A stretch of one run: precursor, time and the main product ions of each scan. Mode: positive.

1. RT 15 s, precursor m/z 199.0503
m/z RelativeIntensity
110.0376 85
112.0424 100
128.9822 52
129.0613 66
131.0562 40
140.0445 43
151.0754 73
153.0675 44
153.0945 42
154.9889 51
157.0620 49
159.0030 95
182.1503 47
197.2245 39

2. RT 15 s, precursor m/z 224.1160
m/z RelativeIntensity
110.1003 76
139.9904 73
141.0094 76
141.0307 74
151.9983 74
161.0323 76
178.0244 73
180.0587 85
188.1070 74
190.0800 76
191.0305 83
203.0386 74
206.0885 100
207.0815 76

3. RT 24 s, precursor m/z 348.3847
m/z RelativeIntensity
120.0802 68
127.0444 22
151.0135 23
155.0353 22
160.1319 100
166.0458 25
171.0832 26
188.0768 23
248.0258 23
258.0397 28
259.0411 25
260.0220 26
295.2470 32
301.1293 23

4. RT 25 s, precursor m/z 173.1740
m/z RelativeIntensity
111.0448 23
116.0654 30
116.0847 29
128.0241 27
130.0515 19
130.1060 12
136.9199 31
138.1263 33
139.0328 20
144.9744 22
155.0080 32
155.1095 12
159.0725 100
161.0660 36

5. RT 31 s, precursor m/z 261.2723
m/z RelativeIntensity
98.9712 36
139.0424 47
142.9382 42
174.0763 30
174.9911 37
180.0412 37
181.9525 49
196.9468 34
207.1333 36
223.0433 44
223.0938 36
231.0269 42
243.1365 100
259.0862 36

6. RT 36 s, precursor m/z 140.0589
m/z RelativeIntensity
80.9789 36
92.8608 34
95.0460 15
110.0156 56
121.0340 100
123.9683 65

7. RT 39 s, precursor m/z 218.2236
m/z RelativeIntensity
122.0678 84
129.9831 20
131.0036 95
136.9219 74
156.0373 100
161.0504 21
173.0454 62
174.9825 85
176.1108 57
176.9674 72
178.9768 82
194.9517 66
207.0580 66

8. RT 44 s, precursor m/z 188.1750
m/z RelativeIntensity
91.0482 60
101.0564 50
111.9714 46
117.0621 48
118.0641 100
142.0568 37
143.0427 40
143.0689 39
144.0797 76
145.0798 35
145.9270 36
146.0573 70
163.9347 43
170.9842 47

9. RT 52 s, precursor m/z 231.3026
m/z RelativeIntensity
140.0668 39
145.9653 48
151.0371 100
158.9591 42
161.9565 41
186.1468 40
188.1175 42
189.9534 45
190.9691 41
211.9746 47
216.1345 52
229.0866 76
229.1158 41
229.1504 47

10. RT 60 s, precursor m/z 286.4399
m/z RelativeIntensity
153.1255 72
180.9198 58
183.1102 57
184.0619 100
190.9659 92
214.1349 91
217.1092 72
227.9062 85
228.9889 79
239.0298 68
242.0633 96
244.0517 92
269.1575 77
280.9509 62

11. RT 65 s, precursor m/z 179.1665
m/z RelativeIntensity
106.9956 100
139.9584 80
143.0971 65
150.9642 84
157.0855 84
160.9646 82

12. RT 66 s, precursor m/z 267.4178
m/z RelativeIntensity
87.8678 87
128.9893 80
133.0867 78
150.9643 100
167.1113 84
174.9825 80
177.0099 85
183.0998 67
209.1910 89
229.2242 69
233.2545 93
247.1987 75
253.1341 89
265.1448 69

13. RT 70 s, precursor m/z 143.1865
m/z RelativeIntensity
115.0473 35
125.0950 100
126.8584 23
133.1696 33
143.1880 8

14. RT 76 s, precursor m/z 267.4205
m/z RelativeIntensity
95.0809 37
119.0881 51
140.9823 49
183.1003 100
184.9763 42
190.1977 39
205.0936 56
210.0818 58
221.0271 34
222.0192 34
239.1632 41
259.0669 45
265.1552 60
265.2362 57

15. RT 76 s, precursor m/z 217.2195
m/z RelativeIntensity
102.0973 82
123.0750 57
126.9593 100
128.9015 54
179.1079 88
182.1055 55
196.9355 98
199.1083 61
206.1007 9
215.0861 64

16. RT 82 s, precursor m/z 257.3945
m/z RelativeIntensity
86.8693 82
108.0069 100
117.0882 88
198.0206 86
205.1736 72
215.0221 77
219.2070 75
223.0493 65
229.1889 79
236.9346 72
237.0234 65
239.0864 77
255.0729 79
255.1142 72

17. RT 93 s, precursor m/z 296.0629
m/z RelativeIntensity
131.0751 39
141.0891 44
142.1214 46
160.1337 42
185.0283 41
194.1010 34
235.0674 33
239.2377 65
257.2491 36
257.2773 39
281.0997 39
293.2415 39
294.1823 42
294.2412 100

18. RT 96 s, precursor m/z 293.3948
m/z RelativeIntensity
98.9855 41
103.0914 47
133.9752 48
139.0406 46
160.1302 100
161.1478 46
182.0876 46
188.0724 50
203.0764 42
216.8768 43
233.0375 45
235.0496 50
256.1333 49
291.1602 45

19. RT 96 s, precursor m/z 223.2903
m/z RelativeIntensity
162.9715 66
165.0483 87
166.0468 85
179.0635 55
187.0233 68
188.0751 100
203.0906 94
221.0637 19
221.1909 75

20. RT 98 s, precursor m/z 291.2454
m/z RelativeIntensity
86.9776 29
114.1048 32
123.0473 27
131.0121 28
131.0508 31
139.0360 89
160.1327 100
161.1357 26
189.0239 27
205.0868 28
207.0591 27
220.9550 28
230.9199 31
273.2134 30

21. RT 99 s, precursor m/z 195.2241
m/z RelativeIntensity
111.9851 100
116.9901 71
133.0836 83
135.0118 19
142.9917 79
151.0906 86
152.8543 62
154.9871 64
174.9925 76
176.0232 17
178.9630 67
193.1192 76

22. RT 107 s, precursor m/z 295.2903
m/z RelativeIntensity
131.0666 22
145.0236 22
160.1325 100
160.1621 26
166.0825 62
182.0828 24
190.0044 21
195.1068 25
223.0984 22
227.0177 20
233.0564 23
251.0453 21
293.2135 24
293.2445 78

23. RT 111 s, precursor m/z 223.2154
m/z RelativeIntensity
97.9668 89
99.0529 50
100.9311 38
113.9728 60
123.0735 38
141.9544 100
143.1291 40
152.9621 34
154.9322 44
182.9596 47
184.9341 38
189.1301 38
209.0806 43
221.0845 58

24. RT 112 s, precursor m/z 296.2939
m/z RelativeIntensity
99.0470 50
100.1152 43
103.0511 61
111.1273 62
120.0784 100
130.0705 61
136.9861 43
193.0717 54
205.9277 45
226.8794 47
237.9660 45
238.2515 59
257.2461 46
294.2430 53

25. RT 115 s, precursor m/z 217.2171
m/z RelativeIntensity
128.0470 64
128.9854 66
130.9930 61
144.0838 95
174.9651 75
183.0959 56
190.9783 36
193.0157 100
201.1015 24
215.0137 69

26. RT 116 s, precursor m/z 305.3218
m/z RelativeIntensity
112.9170 59
137.0562 100
185.0796 39
205.9669 48
224.0194 54
249.9401 5
262.8345 54
284.0529 14
286.2841 48
303.2262 38

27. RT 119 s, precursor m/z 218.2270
m/z RelativeIntensity
107.0968 55
110.9401 55
144.0831 60
158.1127 73
163.0749 84
165.0884 96
183.1070 66
184.1033 76
193.0263 81
193.1397 58
198.1100 82
201.0108 57
201.1163 100
216.1643 82

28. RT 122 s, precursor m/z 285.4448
m/z RelativeIntensity
101.0644 27
177.1585 34
187.0685 27
193.9894 27
203.0412 32
212.0067 36
221.0653 30
223.0945 100
224.8743 38
248.2482 31
250.1328 21
253.0142 24
267.1318 21
283.1460 59

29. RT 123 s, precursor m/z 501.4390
m/z RelativeIntensity
154.9260 90
204.1112 83
227.0993 79
238.9595 67
264.1252 83
277.8384 81
317.0724 85
333.0133 100
344.8375 81
393.1269 94
399.0034 92
419.9673 98
457.1146 58
499.0890 67

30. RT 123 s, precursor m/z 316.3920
m/z RelativeIntensity
149.0610 95
155.0325 65
176.2193 82
179.1021 73
213.0390 68
216.1286 67
217.1244 82
223.0813 60
223.1080 65
254.1101 100
257.1259 78
272.0417 78
306.1875 60
314.2514 83

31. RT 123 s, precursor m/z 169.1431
m/z RelativeIntensity
98.9749 63
109.0637 55
110.9754 60
111.0071 51
111.0404 49
123.0416 42
125.0938 43
126.0280 43
130.0105 45
131.0015 44
141.0553 100
142.0542 54
149.0561 51
151.0768 53

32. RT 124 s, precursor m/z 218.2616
m/z RelativeIntensity
95.0012 65
144.0783 82
144.1178 63
165.0778 58
167.0650 77
179.0409 77
181.0807 68
183.1011 76
184.1028 60
189.0574 84
195.0825 81
198.0535 100
201.1006 53
203.1146 58

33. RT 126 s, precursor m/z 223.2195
m/z RelativeIntensity
78.9717 68
98.9849 83
114.9683 82
131.0017 87
141.9614 95
152.9635 73
177.0790 88
177.1111 100
179.1183 73
181.0623 73
182.9628 83
185.0871 72
207.9786 85
221.0771 70

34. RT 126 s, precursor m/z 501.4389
m/z RelativeIntensity
138.0655 78
147.0613 100
185.0600 59
230.1564 59
272.1110 71
278.9709 53
285.1598 76
297.1200 66
321.1997 53
322.0811 53
359.0745 62
371.9202 72
411.0772 59
496.4749 57

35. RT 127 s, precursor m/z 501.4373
m/z RelativeIntensity
115.0155 100
161.0612 74
183.0870 70
212.0824 85
213.0920 94
231.0966 81
249.1021 92
271.0556 83
344.8127 81
358.0692 68
390.9456 75
423.8432 89
433.3795 89
480.0808 68

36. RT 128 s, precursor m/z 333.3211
m/z RelativeIntensity
123.0398 51
130.8585 45
137.0615 100
149.0602 76
157.0862 58
167.0659 45
167.0964 48
168.1036 56
181.0465 47
245.0737 47
275.0108 44
280.9157 59
299.1476 51
330.1521 46

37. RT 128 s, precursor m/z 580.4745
m/z RelativeIntensity
139.0424 62
143.0549 61
250.0294 65
258.0497 62
271.0544 62
289.0710 62
299.0478 62
300.0569 81
353.0192 62
368.0744 65
425.1469 79
435.1126 75
533.0829 100
576.7740 65

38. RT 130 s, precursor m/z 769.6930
m/z RelativeIntensity
207.0638 35
285.1154 33
291.0835 100
299.1945 35
347.1355 39
387.1606 30
434.1277 38
501.5542 43
502.2006 32
615.0812 33
624.1003 33
695.9940 41
751.2214 32
766.2331 33

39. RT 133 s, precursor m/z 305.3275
m/z RelativeIntensity
108.0519 17
122.0377 22
137.0590 100
151.9828 15
154.9803 17
165.0673 16
167.1059 17
171.0540 21
172.0757 15
200.0520 21
216.9716 17
247.0701 18
273.1155 37
286.2789 17

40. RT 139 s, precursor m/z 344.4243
m/z RelativeIntensity
87.9309 12
125.0596 16
133.0858 13
153.0506 26
154.0613 17
185.0800 100
211.0767 13
226.1401 11
241.1599 13
282.1844 13
306.3467 12
325.0826 13
327.2014 20
342.1517 13

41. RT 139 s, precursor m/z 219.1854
m/z RelativeIntensity
105.9565 79
145.0120 100
181.0802 93
217.1031 86

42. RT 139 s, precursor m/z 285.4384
m/z RelativeIntensity
125.0600 74
127.1133 63
142.0134 86
209.0465 80
241.2124 61
243.1353 100
243.2253 63
253.0352 84
265.1401 63
269.0527 66
269.1474 60
283.1129 63
283.1430 100
283.1705 70

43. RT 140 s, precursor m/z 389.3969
m/z RelativeIntensity
99.9309 71
189.0621 83
203.1110 63
217.0590 100
228.0891 63
229.1059 63
242.1496 63
249.0533 68
255.1537 78
263.8009 69
269.0036 78
289.0895 80
331.2570 63
345.1355 75

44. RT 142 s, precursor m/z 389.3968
m/z RelativeIntensity
184.0805 80
211.1113 66
213.1602 96
227.0984 75
232.1609 82
237.0064 95
257.1408 88
259.0620 82
295.1872 84
297.0499 89
300.0891 80
323.1373 84
350.1997 100
374.2010 73

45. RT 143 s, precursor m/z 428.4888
m/z RelativeIntensity
155.0691 22
209.0838 21
233.1260 16
245.1156 20
269.1407 16
309.0446 18
325.1292 15
337.0475 19
350.1924 17
367.1867 15
411.2272 100
412.2283 63
413.2419 15
426.1743 17

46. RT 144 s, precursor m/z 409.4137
m/z RelativeIntensity
116.0026 73
124.0718 89
132.9921 98
158.0567 88
179.0349 84
193.0998 98
229.1240 96
339.2245 91
362.0121 86
362.1143 100
365.1649 66
368.2169 73
406.0238 70
407.1753 80

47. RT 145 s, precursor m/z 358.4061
m/z RelativeIntensity
163.0710 47
173.0790 41
175.0531 38
195.0874 38
197.1231 39
231.1676 42
235.1169 40
251.1238 38
283.1559 49
313.1754 42
318.0783 40
341.1795 100
355.8487 68
356.1678 38

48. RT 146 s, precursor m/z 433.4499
m/z RelativeIntensity
111.0399 61
133.9828 69
176.0204 63
249.0780 69
277.7078 75
302.1468 100
303.0775 64
312.1512 71
329.0621 85
338.9750 71
367.7356 83
376.9772 71
414.1505 53
431.1628 90

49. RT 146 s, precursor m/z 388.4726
m/z RelativeIntensity
120.0533 11
177.1128 10
183.1071 11
202.1195 10
207.1203 10
229.1117 10
260.0524 10
315.0900 11
315.2242 10
326.1701 11
357.6560 12
371.0282 12
371.2259 100
372.2251 18

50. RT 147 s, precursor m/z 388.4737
m/z RelativeIntensity
123.0740 5
133.0868 22
134.0864 4
177.1136 5
207.0371 5
207.1321 7
222.1420 4
327.2001 6
342.1142 6
357.6935 5
371.2239 100
372.2317 10
373.2313 9
380.9123 5

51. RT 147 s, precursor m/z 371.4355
m/z RelativeIntensity
99.0476 70
127.0906 67
133.0814 60
161.1331 71
177.1098 66
215.0728 60
217.2112 74
234.0928 79
283.1789 62
292.1045 64
306.0467 67
313.1361 66
351.1829 63
369.2075 100

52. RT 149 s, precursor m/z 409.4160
m/z RelativeIntensity
109.0403 98
130.0665 88
133.0837 94
136.0659 82
201.9949 78
217.1023 98
233.1590 96
239.0874 88
250.0788 100
278.0990 78
296.3023 84
298.0963 98
341.2424 82
407.1826 76

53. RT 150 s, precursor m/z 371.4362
m/z RelativeIntensity
90.0762 83
129.1061 77
133.0847 89
142.0985 81
161.9549 92
177.1123 92
221.1463 98
222.1478 77
265.1616 94
283.1419 81
311.2305 85
354.1497 92
369.1483 94
369.1867 100

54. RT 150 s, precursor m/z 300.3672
m/z RelativeIntensity
115.0827 48
155.1803 49
193.1372 100
222.8690 42
225.0547 39
241.1902 50
242.1151 45
257.2548 42
258.2743 40
263.1028 42
265.0882 45
272.1682 53
275.2592 54
285.2787 41

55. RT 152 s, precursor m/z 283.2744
m/z RelativeIntensity
109.0632 38
121.0254 43
150.1627 47
158.9909 38
162.0614 47
167.1078 54
209.0691 38
221.0343 39
224.0739 45
243.2311 38
259.0649 41
265.1395 85
265.2504 46
281.1331 100

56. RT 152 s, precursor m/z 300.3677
m/z RelativeIntensity
136.0381 86
143.0915 75
191.0699 95
193.1548 75
200.1273 71
202.0997 69
206.1449 97
237.1501 77
238.0641 71
257.0991 77
257.2440 100
263.1482 83
286.1163 80
298.1101 80

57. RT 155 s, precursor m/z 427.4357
m/z RelativeIntensity
98.9708 29
128.0417 26
196.8174 36
199.1215 34
202.9498 30
216.0785 30
223.8245 28
247.1545 25
265.1426 100
277.1385 26
288.0997 32
289.1784 30
408.1161 28
411.2251 30

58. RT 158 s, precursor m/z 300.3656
m/z RelativeIntensity
117.0100 35
132.0508 35
185.0957 37
193.1377 100
202.1049 61
203.0671 31
233.1293 37
260.9843 33
268.0746 38
272.1033 31
280.7873 38
283.0826 32
291.0927 34
298.1726 36

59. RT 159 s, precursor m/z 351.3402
m/z RelativeIntensity
118.9769 48
150.0242 70
151.0960 81
159.1193 100
196.9430 54
211.8524 52
234.9924 75
271.0673 43
274.0566 84
307.8848 86
310.0848 78
331.1923 44
335.1256 95
335.1511 73

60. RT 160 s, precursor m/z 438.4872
m/z RelativeIntensity
151.0641 75
181.0849 74
215.1317 88
225.1061 74
233.0958 81
268.1625 79
312.6898 81
314.0424 88
346.4049 93
374.8753 75
396.0665 77
409.1132 88
409.5036 100
420.1904 77

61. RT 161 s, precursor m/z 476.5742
m/z RelativeIntensity
133.0851 20
177.1130 34
179.1201 15
187.0974 15
219.0982 15
256.0922 15
283.1760 13
299.1248 14
325.1004 16
347.1086 20
381.1952 16
459.2761 100
460.2824 26
461.2790 17

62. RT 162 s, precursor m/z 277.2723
m/z RelativeIntensity
91.0515 25
120.0804 100
136.9283 23
165.0541 22
166.0854 75
223.1369 22
228.0620 22
231.1153 35
232.1111 38
233.1138 26
241.1381 42
242.8902 22
243.1569 22
275.1970 22

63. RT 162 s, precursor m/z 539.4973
m/z RelativeIntensity
124.9866 52
148.0709 51
181.0496 68
205.0610 52
230.1159 51
279.1622 54
283.1540 84
297.1596 80
343.1275 52
439.7162 62
491.1928 61
501.4948 59
536.2307 67
537.2250 100

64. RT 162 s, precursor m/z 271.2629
m/z RelativeIntensity
91.0591 78
104.0582 81
131.0784 76
136.1264 74
169.0815 94
183.1045 76
205.1351 81
217.1206 100
225.0880 89
225.2133 87
230.9861 96
239.1186 76
257.1377 74
269.1305 78

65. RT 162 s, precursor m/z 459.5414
m/z RelativeIntensity
116.0412 46
121.0408 47
133.0836 71
145.0719 46
177.1124 82
187.1165 42
189.1278 42
213.0382 42
221.1418 100
239.1463 60
265.1652 65
343.0870 42
415.2500 57
427.0866 44

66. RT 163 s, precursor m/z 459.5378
m/z RelativeIntensity
131.0535 42
133.0838 100
177.1093 65
187.1411 42
195.1180 40
215.0557 42
221.1383 79
259.1615 38
265.1604 65
289.1946 50
300.0515 38
318.0643 40
328.1969 40
442.2654 52

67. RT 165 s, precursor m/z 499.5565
m/z RelativeIntensity
137.0592 37
199.0568 39
234.1117 40
265.1086 44
267.1598 77
271.0882 39
273.1132 40
306.1685 37
369.1534 37
406.1887 37
436.7346 39
492.4954 45
497.2390 100
497.9905 43

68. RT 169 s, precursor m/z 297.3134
m/z RelativeIntensity
123.0392 48
147.1140 51
149.0143 50
177.0546 71
183.0888 50
190.0762 52
193.1306 46
223.8185 50
239.0860 100
246.0734 62
250.1509 53
267.0984 51
279.1329 48
295.1489 53

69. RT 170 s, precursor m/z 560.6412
m/z RelativeIntensity
177.1105 13
182.0509 9
196.0114 11
207.1151 8
221.1384 8
261.1405 9
280.0977 9
296.0841 9
367.0081 11
394.2038 9
503.3015 8
525.2987 10
543.2974 100
544.2950 21

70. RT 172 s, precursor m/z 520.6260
m/z RelativeIntensity
133.0880 15
177.1134 15
221.1322 15
239.0888 17
251.1279 12
263.1302 12
309.1892 23
371.2318 13
397.2481 13
415.2536 15
478.0760 15
503.3062 100
504.3100 20
505.3187 12

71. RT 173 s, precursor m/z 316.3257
m/z RelativeIntensity
151.1650 54
165.0523 52
181.0274 56
214.0744 56
219.1434 55
231.0869 60
237.0872 58
244.0494 56
252.1223 54
279.1370 72
280.1418 50
302.1208 56
305.1620 71
314.0753 100

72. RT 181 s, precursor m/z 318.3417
m/z RelativeIntensity
119.0836 51
133.0868 63
137.0609 100
144.0725 54
145.0821 60
178.9452 51
211.0660 53
235.1396 48
237.0351 49
263.9153 57
267.0991 50
282.1302 51
285.1798 47
316.1699 58

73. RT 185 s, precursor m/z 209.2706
m/z RelativeIntensity
95.0853 98
109.0635 62
111.1073 48
114.0523 45
121.0585 48
128.1024 48
133.0990 74
135.0777 100
135.1117 56
151.0947 67
175.1477 57
183.9269 46
188.0897 48
193.1194 56

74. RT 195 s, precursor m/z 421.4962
m/z RelativeIntensity
96.0648 19
226.0839 21
233.0778 18
284.1819 20
361.1387 18
384.7311 18
392.7393 23
393.2156 29
404.2481 22
404.7276 26
412.7453 52
413.2485 52
415.2206 100
415.7238 33

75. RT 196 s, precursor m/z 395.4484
m/z RelativeIntensity
106.0099 35
144.0730 43
166.0882 78
177.1129 45
188.0981 49
194.0830 36
232.1210 52
236.1775 32
254.1382 100
276.1574 53
298.0631 33
362.2231 34
384.7405 42
393.1210 37

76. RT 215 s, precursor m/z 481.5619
m/z RelativeIntensity
111.0419 59
133.0859 89
199.0928 59
274.1606 60
275.1367 60
283.1736 58
313.8329 100
316.1778 57
322.8571 64
357.8654 64
364.2170 60
387.1262 56
391.0825 56
437.2680 61

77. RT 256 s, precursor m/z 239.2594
m/z RelativeIntensity
95.0847 50
105.0305 100
106.0329 44
113.1007 37
117.0858 44
126.9659 46
150.0248 47
163.0734 86
164.0784 38
195.1078 51
203.1802 48
221.1452 39
222.0783 50
222.1020 63

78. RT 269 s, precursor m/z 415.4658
m/z RelativeIntensity
90.9404 89
124.9855 77
132.9865 71
133.0806 89
173.0885 77
177.1036 92
181.0560 100
233.7880 94
263.1511 77
279.1915 76
285.0670 95
329.1991 100
413.2196 76
413.2969 89

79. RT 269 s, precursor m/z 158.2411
m/z RelativeIntensity
93.0184 47
102.0923 69
102.9437 56
106.0126 49
112.0244 31
117.0518 79
120.0348 100
121.1010 45
123.0819 80
128.0628 57
131.0842 79
134.9809 49
149.9400 36
151.0042 31

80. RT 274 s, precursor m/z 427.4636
m/z RelativeIntensity
134.9643 92
139.0448 87
177.9699 100
189.0468 79
205.0436 70
207.0602 79
227.1268 72
227.1538 85
281.1021 72
303.0834 85
381.1248 87
394.0948 95
425.2020 97
425.2474 77

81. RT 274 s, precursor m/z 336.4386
m/z RelativeIntensity
121.0262 81
138.0656 66
161.0484 38
167.0653 74
191.1015 66
195.0857 81
210.0557 55
239.0615 75
276.1600 79
282.1172 77
295.1855 72
309.2002 68
317.2184 100
334.2895 62

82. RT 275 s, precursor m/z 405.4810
m/z RelativeIntensity
121.0394 45
136.0413 42
167.1630 48
208.1280 50
249.1395 43
281.0721 48
299.0818 49
326.2765 51
344.1586 46
352.1407 44
362.1958 44
369.2147 100
384.3479 47
403.3522 50

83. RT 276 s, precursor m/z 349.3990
m/z RelativeIntensity
109.0994 81
151.9492 89
201.1181 81
218.1700 75
231.1207 92
243.0655 75
250.1867 75
294.2124 87
299.1751 77
314.2383 74
315.1807 91
331.2076 100
347.1810 81
347.2482 87

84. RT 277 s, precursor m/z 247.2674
m/z RelativeIntensity
103.8805 12
137.0251 94
175.1414 84
207.1222 76
211.1073 78
214.1246 63
231.0485 65
239.9428 100
245.0023 98
245.0959 86
245.1101 53
245.1151 65
245.1581 86

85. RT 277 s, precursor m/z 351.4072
m/z RelativeIntensity
115.0519 57
123.0443 70
137.0601 49
177.1617 48
221.1180 68
223.1298 56
251.1101 55
257.0888 48
271.1051 48
277.1039 56
307.1436 48
314.1329 50
349.1919 100
349.2277 50

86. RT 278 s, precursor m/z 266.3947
m/z RelativeIntensity
94.0734 76
103.8948 51
181.1219 64
190.0913 100
211.2231 75
216.1386 90
223.0676 79
227.0736 83
231.1515 59
236.0844 98
237.2292 76
249.2298 70
259.1189 65
264.2366 57

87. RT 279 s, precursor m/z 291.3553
m/z RelativeIntensity
97.8641 47
105.9349 42
119.0820 43
124.9900 46
137.0602 50
160.1322 74
183.1008 89
224.0941 47
236.1303 44
253.1292 55
273.0911 48
275.1996 100
277.0975 56
289.1370 56

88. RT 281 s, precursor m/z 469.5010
m/z RelativeIntensity
157.0516 57
165.0889 55
173.0675 59
187.1100 54
239.0777 61
249.1529 76
299.2308 69
303.1086 66
369.2365 58
395.0052 57
414.6609 59
433.2666 54
467.2120 55
467.2574 100

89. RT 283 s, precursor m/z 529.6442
m/z RelativeIntensity
106.9346 80
177.0454 81
215.1423 83
243.1511 77
265.1627 84
272.3420 74
318.7276 100
322.0934 81
362.7694 84
434.2385 70
446.3378 100
459.3621 70
515.2954 93
527.3984 72

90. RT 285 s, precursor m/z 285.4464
m/z RelativeIntensity
110.0716 15
123.1262 16
139.0428 15
143.0410 13
151.0019 16
151.1462 14
190.1188 17
229.0691 18
240.2298 100
241.2373 42
242.9825 14
263.0092 16
274.1643 16
283.1605 31

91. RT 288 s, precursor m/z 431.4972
m/z RelativeIntensity
169.1221 81
213.1014 89
216.9089 79
222.0883 88
227.0619 82
243.1614 86
244.1627 77
257.1691 95
327.1880 100
359.1555 79
365.2219 84
399.2186 96
408.4774 95
415.2592 91

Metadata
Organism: Homo sapiens
Mass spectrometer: maXis
Preparation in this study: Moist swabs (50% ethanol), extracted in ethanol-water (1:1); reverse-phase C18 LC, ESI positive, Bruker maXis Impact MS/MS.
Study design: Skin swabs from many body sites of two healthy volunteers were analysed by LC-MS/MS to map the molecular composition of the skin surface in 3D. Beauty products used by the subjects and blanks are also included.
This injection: extract: ethanol-water (1:1); material: skin swab; clinical group: healthy; method: electrospray ionization (positive), C18 reverse phase, maXis Impact
Title: 3D molecular analysis of skin surface -man -Woman. MS/MS Data
MassIVE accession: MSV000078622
